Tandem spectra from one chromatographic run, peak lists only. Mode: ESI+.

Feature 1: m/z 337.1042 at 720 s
85.0134, 4; 123.1169, 7; 132.8509, 5; 160.9644, 6; 178.9748, 17;
202.1076, 7; 232.9280, 20; 250.9391, 21; 337.1038, 100

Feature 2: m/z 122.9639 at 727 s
56.9652, 29; 70.0128, 17; 79.0180, 100; 88.0231, 39

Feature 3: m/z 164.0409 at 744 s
55.9349, 10; 61.0400, 9; 80.9450, 10; 84.9597, 65; 90.9477, 7;
98.9867, 10; 102.9702, 19; 105.0334, 11; 113.9638, 8; 116.9525, 9;
116.9661, 26; 116.9970, 17; 117.9593, 5; 118.9675, 20; 119.9752, 17;
120.9808, 10; 123.9455, 5; 131.9742, 5; 134.9622, 5; 135.0076, 32;
139.0294, 8; 139.9821, 49; 140.0297, 12; 140.9719, 5; 140.9828, 8;
141.0249, 100; 141.9784, 10; 164.0412, 36

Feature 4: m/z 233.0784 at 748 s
61.0399, 10; 82.0040, 6; 84.9595, 8; 105.0702, 6; 150.9356, 34;
155.9752, 17; 166.9870, 6; 168.9461, 100; 174.0723, 5; 187.9993, 7;
191.9829, 9; 206.0112, 8; 210.9512, 6; 233.0780, 21

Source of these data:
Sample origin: Homo sapiens
Mass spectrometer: Q Exactive
Method: C18 RP-UHPLC, positive mode, Q Exactive
Material: urine
Title: IIN - Seed Urine Data
MassIVE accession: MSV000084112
